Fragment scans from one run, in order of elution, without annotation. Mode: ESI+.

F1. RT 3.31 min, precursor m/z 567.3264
strong (>30%): 89.060 111.046 131.068 133.087 177.112 195.120 239.148 289.164 331.179 564.357 567.331
medium (5-30%): 95.051 189.043 196.127 199.097 199.136 204.096 211.085 233.159 245.086 259.924 283.174 312.199 322.211 327.200 343.103 354.238 355.107 356.185 375.203 420.223 449.177 462.270 503.324 508.285 565.307

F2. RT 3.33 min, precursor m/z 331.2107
strong (>30%): 331.206
medium (5-30%): 149.056 160.130 185.009 214.100 216.097 229.104 231.099 234.972 243.032 256.246 258.149 269.148 271.110 273.082 286.228 297.142 329.187
weak (<5%): 225.183 246.132 295.148 306.134

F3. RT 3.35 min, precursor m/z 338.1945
strong (>30%): 159.078 301.160 338.190
medium (5-30%): 113.103 133.086 155.082 170.079 173.094 241.145 246.122 248.121 279.157 291.108 321.125 332.239 336.177
weak (<5%): 153.952

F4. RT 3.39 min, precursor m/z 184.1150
strong (>30%): 159.969 161.097 184.113
medium (5-30%): 83.083 97.971 115.059 121.101 143.087 156.137 156.983 162.003

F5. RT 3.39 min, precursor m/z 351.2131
strong (>30%): 351.213
medium (5-30%): 104.105 176.112 308.121 328.161 333.205 335.197 349.197
weak (<5%): 86.096 149.094 156.065 180.080 198.099 201.122 211.138 235.099 245.156 247.133 262.111 267.029 271.092 289.064 291.158 310.138 311.156 334.211 348.336

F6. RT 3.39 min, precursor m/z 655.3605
strong (>30%): 133.087 655.352
medium (5-30%): 90.061 111.042 155.056 155.093 169.103 171.060 175.099 177.114 181.088 195.126 206.108 213.124 221.138 243.121 261.130 283.172 327.199 328.197 331.182 339.216 350.192 371.228 375.202 376.204 393.216 419.222 437.227 475.109 503.298 525.288 644.371 652.338 652.872 653.353

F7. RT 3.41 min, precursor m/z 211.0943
strong (>30%): 211.096
medium (5-30%): 95.081 129.056 164.107 165.020 168.102 177.123 193.204

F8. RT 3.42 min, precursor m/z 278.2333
strong (>30%): 278.231
medium (5-30%): 95.080 117.070 121.038 166.114 175.097 187.199 199.058 218.093 230.210 233.170 237.090
weak (<5%): 232.162 235.168

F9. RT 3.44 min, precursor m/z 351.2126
strong (>30%): 351.212
medium (5-30%): 170.146 179.111 189.104 199.002 209.078 225.013 233.068 235.088 276.108 283.179 310.154 333.187 334.216 347.232 349.189 349.212
weak (<5%): 89.894 115.977 119.086 147.122 222.068 225.133 262.099 263.086 265.140 271.197 277.111 286.214 293.132 294.186 315.102 335.216 345.243 349.161 349.383

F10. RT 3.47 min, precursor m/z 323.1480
strong (>30%): 323.150
medium (5-30%): 95.043 132.103 151.080 173.097 190.144 215.121 215.146 231.213 241.160 249.184 254.151 265.184 265.257 288.184 292.276 307.195 317.151 321.169
weak (<5%): 190.172 298.158

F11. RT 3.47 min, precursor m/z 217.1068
strong (>30%): 217.101
medium (5-30%): 217.128

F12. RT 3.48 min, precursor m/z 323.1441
strong (>30%): 89.052 104.063 122.096 163.110 171.093 173.129 179.108 181.118 191.146 208.124 215.132 257.155 281.898 287.158 298.132 317.206 321.167
medium (5-30%): 106.090 223.097

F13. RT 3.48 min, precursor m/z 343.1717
strong (>30%): 343.170
medium (5-30%): 118.053 125.084 137.059 160.135 162.141 181.050 191.143 227.092 237.052 249.177 253.153 253.186 267.177 325.088 325.216 327.154 341.147 341.173
weak (<5%): 252.204 341.245

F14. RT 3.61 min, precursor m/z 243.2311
strong (>30%): 243.235
medium (5-30%): 96.089 173.049 183.145 239.084

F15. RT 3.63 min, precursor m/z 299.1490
strong (>30%): 299.147
medium (5-30%): 76.997 138.133 162.102 164.099 181.051 239.244 257.249 267.209 275.256 279.120 297.244
weak (<5%): 101.055 248.240 258.245 269.063 281.145 297.150

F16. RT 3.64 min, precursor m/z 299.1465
strong (>30%): 299.148
medium (5-30%): 124.039 211.074 257.245 258.255 281.156
weak (<5%): 110.072 112.079 123.115 180.076 198.191 209.079 223.112 228.149 239.237 254.997 265.152 275.266 281.037 281.897 282.158 282.186 283.244 295.181 297.137 297.246 297.274 297.290

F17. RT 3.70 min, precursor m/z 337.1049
strong (>30%): 108.090 133.103 165.095 187.042 187.145 215.146 223.174 236.160 293.174 299.066 311.198 313.166 317.176 329.210 335.147 335.188 335.220
medium (5-30%): 202.082 319.199

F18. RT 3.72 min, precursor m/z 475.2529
strong (>30%): 475.255
medium (5-30%): 89.058 133.085 175.101 177.115 305.158
weak (<5%): 90.066 107.048 107.074 124.079 139.085 167.076 179.141 180.090 181.053 189.047 221.134 230.159 231.121 233.074 249.104 265.159 283.120 289.114 294.137 319.197 329.166 343.138 345.164 365.237 379.167 395.163 396.263 456.120 458.266 473.222

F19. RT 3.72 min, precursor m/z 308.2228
strong (>30%): 308.225
medium (5-30%): 99.081 166.128 167.035 179.127 217.061 231.095 262.225 290.212
weak (<5%): 81.028 105.073 107.049 165.084 187.107 215.166 247.166 291.223

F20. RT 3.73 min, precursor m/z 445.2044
strong (>30%): 257.094 268.167 273.222 409.216 445.210
medium (5-30%): 107.072 111.115 157.099 167.106 175.092 179.081 202.129 227.126 237.075 250.171 251.137 255.095 258.816 285.815 289.159 304.074 314.058 327.170 344.135 345.230 354.172 366.283 378.218 385.225 393.267 408.164 411.230 413.161 425.225 443.218 443.265

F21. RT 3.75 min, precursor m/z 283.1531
strong (>30%): 243.236 283.153
medium (5-30%): 116.069 125.094 133.968 151.147 153.134 157.116 165.162 167.070 171.119 174.982 182.092 185.133 193.167 223.084 225.103 225.220 226.227 241.213 246.213 249.143 265.250 266.256
weak (<5%): 204.088

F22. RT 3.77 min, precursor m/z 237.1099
strong (>30%): 237.112
medium (5-30%): 219.213

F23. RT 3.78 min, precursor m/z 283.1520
strong (>30%): 283.150
medium (5-30%): 97.099 107.062 143.101 175.111 186.160 196.031 201.122 223.195 225.109 243.233 247.062 247.244 249.155 251.231 253.069 261.241 265.250 266.244

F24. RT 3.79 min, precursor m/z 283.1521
strong (>30%): 283.150
medium (5-30%): 161.076 171.108 184.124 199.170 203.161 237.181 243.233 265.258
weak (<5%): 198.830

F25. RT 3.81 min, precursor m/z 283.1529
strong (>30%): 283.151
medium (5-30%): 97.099 129.051 135.072 156.114 163.052 181.157 186.168 213.185 225.212 237.025 243.231 244.244 248.246 261.239 265.143 265.254 266.180 267.135 281.179
weak (<5%): 95.045

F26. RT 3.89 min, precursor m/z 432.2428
strong (>30%): 432.241
medium (5-30%): 81.070 131.072 133.089 155.091 158.026 171.096 177.109 180.087 180.143 181.121 215.110 220.078 220.137 221.141 227.123 232.110 240.102 258.114 259.119 273.173 275.151 287.105 293.212 302.139 304.114 310.235 311.212 334.106 361.269 371.205 377.261 380.275 396.225 414.225 419.219

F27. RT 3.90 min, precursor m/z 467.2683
strong (>30%): 133.081 136.077 166.056 196.104 201.039 214.081 227.057 227.096 237.088 243.122 251.123 265.181 267.156 275.135 283.133 285.147 290.135 303.119 307.087 312.145 327.234 351.228 364.187 375.197 385.243 421.206 430.109 431.223 433.232 447.239 448.258 448.290 450.236 460.272 465.202 465.287

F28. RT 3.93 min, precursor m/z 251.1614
strong (>30%): 251.159
medium (5-30%): 222.115
weak (<5%): 107.040 159.118 169.117 175.115 232.075 233.160 233.184

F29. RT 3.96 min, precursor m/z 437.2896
strong (>30%): 435.269 437.295
medium (5-30%): 153.093 182.126 197.074 204.140 209.074 209.142 237.211 251.165 263.119 290.099 310.237 313.101 319.153 323.157 356.182 370.275 380.100 399.232 419.281 421.303 435.236
weak (<5%): 156.985

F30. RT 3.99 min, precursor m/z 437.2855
strong (>30%): 145.100 156.073 189.171 210.087 229.142 271.223 278.158 293.232 310.153 319.182 344.998 353.249 355.207 361.227 379.248 393.225 406.252 413.186 419.214 435.233
medium (5-30%): 251.736 291.079 363.216 376.288 377.682 421.068 435.201

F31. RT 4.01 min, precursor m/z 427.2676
strong (>30%): 427.267
medium (5-30%): 119.089 125.100 155.108 164.116 175.135 176.984 183.103 205.119 240.189 243.126 253.150 257.161 293.200 295.141 308.154 321.133 324.095 329.196 367.223 374.157 389.264 390.199 410.194 422.390 425.217 425.287
weak (<5%): 385.280

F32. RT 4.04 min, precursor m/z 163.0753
strong (>30%): 163.074
medium (5-30%): 105.029
weak (<5%): 131.236 131.418 132.698

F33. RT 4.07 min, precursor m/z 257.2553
strong (>30%): 212.199 257.256
medium (5-30%): 129.057 131.089 140.071 156.078 159.072 163.077 211.062 223.133 231.011 238.216 245.067
weak (<5%): 109.095 126.167 152.060 167.143 190.119 204.038 213.047 215.202 219.208

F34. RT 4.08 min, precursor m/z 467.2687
strong (>30%): 449.264 467.268
medium (5-30%): 121.042 125.097 129.101 178.111 179.110 189.047 223.089 230.138 233.111 242.165 243.030 252.204 287.124 300.191 303.115 332.225 349.202 351.220 421.142 421.233 431.249 447.268 450.274 465.255
weak (<5%): 92.988 247.205 261.111 266.166 325.213 371.210 409.217 420.296 434.307 443.286

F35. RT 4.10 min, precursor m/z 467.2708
strong (>30%): 449.269 467.271
medium (5-30%): 103.077 121.034 137.059 139.052 151.094 156.077 159.077 165.057 165.127 177.112 181.109 189.102 197.119 211.131 213.167 215.123 233.061 243.177 245.128 253.141 284.263 293.137 293.168 305.146 339.173 377.222 387.243 411.240 413.200 429.186 447.247 448.257 450.286 465.282

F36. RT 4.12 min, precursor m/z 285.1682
strong (>30%): 285.166
medium (5-30%): 120.078 132.090 141.093 156.982 175.106 185.157 189.112 225.218 231.208 243.233 245.071 247.230 261.230 266.189 266.244 266.286 267.163 267.189 268.165 283.153 283.191

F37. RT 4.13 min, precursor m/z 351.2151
strong (>30%): 349.205
medium (5-30%): 109.061 165.020 183.137 190.104 227.173 230.136 233.111 236.025 241.135 259.162 260.155 292.200 293.188 314.204 315.227 326.202 333.208 349.158

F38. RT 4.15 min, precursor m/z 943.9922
strong (>30%): 943.995
medium (5-30%): 92.054 97.067 107.050 169.097 177.053 177.089 179.087 183.077 190.128 200.120 221.105 237.152 248.140 253.155 255.156 283.149 297.108 297.217 304.116 315.189 334.174 359.116 363.216 374.230 384.143 403.229 408.176 410.279 445.246 499.281 535.177 542.334 660.261 735.290 846.527

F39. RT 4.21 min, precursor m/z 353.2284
strong (>30%): 353.228
medium (5-30%): 123.041 128.069 137.064 192.180 193.130 233.191 253.098 259.067 291.131 295.141 299.051 337.263 351.208
weak (<5%): 183.077 211.139 235.168 294.236 312.221 319.168 337.233

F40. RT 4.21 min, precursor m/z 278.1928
strong (>30%): 278.189
medium (5-30%): 91.052 129.066 157.061 178.079 180.089 186.094 189.069 205.100 218.105 233.136 235.149 236.069 246.076 252.937 259.198
weak (<5%): 221.148 234.248

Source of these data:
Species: Homo sapiens
Acquired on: maXis
Preparation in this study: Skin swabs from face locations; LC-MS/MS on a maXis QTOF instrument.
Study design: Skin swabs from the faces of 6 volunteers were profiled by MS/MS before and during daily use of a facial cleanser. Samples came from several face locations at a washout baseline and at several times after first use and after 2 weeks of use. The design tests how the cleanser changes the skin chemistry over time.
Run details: treatment: Colgate facial cleanser; material: facial skin swab; time: day 14, 0 hours after use
Dataset: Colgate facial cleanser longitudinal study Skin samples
